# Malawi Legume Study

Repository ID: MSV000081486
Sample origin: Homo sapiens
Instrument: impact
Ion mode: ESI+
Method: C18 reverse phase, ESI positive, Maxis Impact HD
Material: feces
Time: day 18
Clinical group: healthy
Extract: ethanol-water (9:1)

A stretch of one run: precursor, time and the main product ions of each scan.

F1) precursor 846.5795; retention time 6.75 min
#m/z;abundance
87.046;2246
89.059;1337
252.894;1230
268.954;1230
282.283;1123
301.150;1123
333.773;2246
349.017;1123
377.271;3208
422.271;1177
497.274;1177
508.206;1604
642.381;1123
658.851;1550
789.291;1177
793.494;1177
805.512;1498
846.588;9999

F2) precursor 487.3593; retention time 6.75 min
#m/z;abundance
123.118;460
138.103;361
151.852;460
194.964;394
196.979;328
202.044;394
273.067;443
312.259;345
312.818;345
313.277;3679
314.274;591
329.985;542
334.032;394
373.977;378
449.255;378
484.371;345
485.366;443
487.359;9999

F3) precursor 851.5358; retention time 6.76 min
#m/z;abundance
87.046;800
184.081;700
193.088;550
206.010;1000
281.041;600
337.209;625
342.191;750
367.038;550
465.811;575
500.177;600
588.550;775
748.531;650
805.530;1949
806.531;850
836.032;600
847.584;1999
848.578;1525
851.535;9999

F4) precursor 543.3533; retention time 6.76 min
#m/z;abundance
101.071;532
103.040;582
110.993;734
180.100;633
185.082;582
185.130;633
224.077;582
255.010;633
282.294;734
284.085;810
341.193;633
392.319;658
398.835;557
405.321;861
483.024;608
539.784;608
541.330;911
543.349;9999

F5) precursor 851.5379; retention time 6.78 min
#m/z;abundance
86.094;633
87.043;897
190.116;633
226.949;554
321.918;633
337.216;686
377.836;1055
415.216;580
533.345;660
747.489;1029
748.491;712
805.533;897
819.427;580
847.565;871
848.580;1161
848.631;1029
849.678;818
851.538;9999

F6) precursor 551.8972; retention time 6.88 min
#m/z;abundance
114.089;5599
117.092;9593
135.117;5399
164.930;5399
175.140;7995
180.971;5399
186.118;5399
193.097;5599
215.141;7596
327.840;5599
337.101;6997
386.145;6398
435.158;5998
517.317;6997
543.381;5399
543.910;9999
549.280;8994
549.372;5399

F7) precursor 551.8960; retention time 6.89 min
#m/z;abundance
99.078;3896
117.090;8568
140.064;4675
175.133;4545
176.998;3896
179.184;3767
186.126;9350
200.981;5063
210.081;4675
215.145;9999
244.169;4416
322.186;4804
322.821;4416
331.228;4675
335.228;4025
384.262;3767
399.286;4155
549.316;4545

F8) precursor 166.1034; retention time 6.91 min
#m/z;abundance
80.950;1325
81.069;960
83.059;927
84.080;695
84.957;1358
107.063;993
121.034;894
124.087;9999
125.071;1523
125.087;2912
125.985;1456
139.081;1258
143.148;960
148.089;795
150.071;596
152.975;993

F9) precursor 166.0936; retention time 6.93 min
#m/z;abundance
83.062;1021
109.079;511
121.051;541
124.038;601
124.086;9999
143.998;1292
151.018;601
162.006;601

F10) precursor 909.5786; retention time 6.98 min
#m/z;abundance
138.054;561
184.081;561
243.032;686
313.273;665
341.305;540
354.286;540
358.884;831
707.505;582
755.564;540
863.586;769
864.594;769
866.588;1310
905.637;1809
905.993;520
906.604;520
906.660;644
907.544;561
909.579;9999

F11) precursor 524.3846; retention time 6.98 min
#m/z;abundance
86.096;436
104.107;2125
123.045;436
124.972;456
125.000;816
170.090;550
177.013;569
184.076;9999
198.976;474
258.109;683
285.003;493
307.224;778
339.279;702
341.256;740
341.310;1803
421.251;740
506.354;873
522.362;1043

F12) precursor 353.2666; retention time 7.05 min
#m/z;abundance
95.015;460
111.118;479
121.074;552
123.040;497
137.104;479
141.090;534
147.004;497
184.066;552
203.967;479
264.265;958
265.152;608
301.671;552
331.293;1160
333.200;534
337.233;534
338.335;608
351.223;1160
353.265;9999

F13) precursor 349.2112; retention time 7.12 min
#m/z;abundance
79.046;614
161.129;789
177.167;760
203.050;731
236.174;526
240.156;1023
267.158;673
347.186;731
349.209;9999

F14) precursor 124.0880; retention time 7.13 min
#m/z;abundance
119.009;140
124.087;9999

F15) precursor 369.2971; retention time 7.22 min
#m/z;abundance
135.117;469
159.102;798
197.083;657
245.230;540
254.219;516
255.209;540
272.975;446
275.173;493
312.790;704
336.352;727
340.149;446
341.208;493
350.155;633
367.271;540
367.337;587
369.296;9999

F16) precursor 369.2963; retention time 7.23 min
#m/z;abundance
82.893;632
85.027;632
123.043;413
144.102;876
151.114;438
157.082;681
175.111;462
179.106;681
216.922;560
241.934;779
310.301;657
311.120;487
323.900;1022
338.105;389
367.175;1265
367.421;851
369.296;9999

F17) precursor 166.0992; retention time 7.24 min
#m/z;abundance
79.018;651
84.043;873
84.953;409
95.952;595
124.087;6655
125.073;1543
150.064;390
151.009;390
166.098;9999

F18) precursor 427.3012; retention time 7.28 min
#m/z;abundance
85.027;3647
123.107;655
130.104;1139
156.947;655
193.116;798
216.920;1025
231.064;712
247.730;826
293.149;1139
305.836;598
311.225;1139
314.860;655
325.244;940
334.259;798
367.252;912
411.358;684
425.317;1396
427.305;9999

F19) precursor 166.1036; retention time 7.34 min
#m/z;abundance
81.041;483
84.045;1851
107.062;764
124.059;463
124.088;9999
125.072;1106
125.090;443
126.065;583
139.098;422
151.016;563

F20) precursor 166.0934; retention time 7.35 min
#m/z;abundance
80.946;599
84.053;412
84.959;449
124.087;9999
125.071;1480
147.095;431
149.068;936
149.092;674

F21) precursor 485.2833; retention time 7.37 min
#m/z;abundance
109.103;517
127.154;719
155.012;719
162.111;742
248.918;517
275.241;696
312.327;719
313.211;899
313.274;9999
314.277;2697
337.102;584
341.302;944
342.687;719
383.144;562
449.264;696
482.359;831
483.351;966
485.288;584

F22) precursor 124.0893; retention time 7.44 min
#m/z;abundance
83.060;363
84.047;155
113.044;102
124.087;9999

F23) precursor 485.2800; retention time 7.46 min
#m/z;abundance
81.069;443
155.012;443
162.111;591
173.021;723
209.083;443
229.053;542
239.240;706
247.055;493
268.944;460
308.225;476
313.275;9999
314.278;3022
341.311;706
449.260;1593
450.125;476
482.372;542
483.262;673
483.376;608

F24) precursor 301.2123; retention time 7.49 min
#m/z;abundance
85.093;124
91.056;119
95.082;138
111.081;138
125.094;124
139.114;138
141.110;138
155.110;119
160.147;158
192.164;133
233.033;129
240.239;840
257.253;217
258.224;198
258.252;1542
276.263;494
299.101;124
301.212;9999

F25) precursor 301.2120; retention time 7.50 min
#m/z;abundance
85.102;471
99.059;917
118.088;565
161.049;753
163.152;424
185.120;588
197.076;706
205.854;753
217.123;494
240.218;424
255.285;541
257.150;682
257.256;753
258.255;1999
259.250;1012
276.260;1482
277.267;1317
301.210;9999

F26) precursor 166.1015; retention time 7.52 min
#m/z;abundance
84.961;418
107.059;893
121.071;532
124.038;589
124.086;9579
125.073;779
125.086;912
148.089;1330
166.098;9999

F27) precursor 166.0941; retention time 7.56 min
#m/z;abundance
83.058;693
84.959;421
85.037;668
109.054;569
123.077;569
124.087;9999
125.069;792
148.091;792
150.975;619

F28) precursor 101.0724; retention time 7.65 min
#m/z;abundance
83.086;1225
98.007;573
101.070;9999

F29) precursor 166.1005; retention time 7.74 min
#m/z;abundance
83.061;1133
123.087;378
124.087;9013
125.084;1708
148.086;870
166.099;9999

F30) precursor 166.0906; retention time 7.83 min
#m/z;abundance
84.045;707
124.087;9999
125.090;1229
145.186;430
148.086;2181
151.064;430
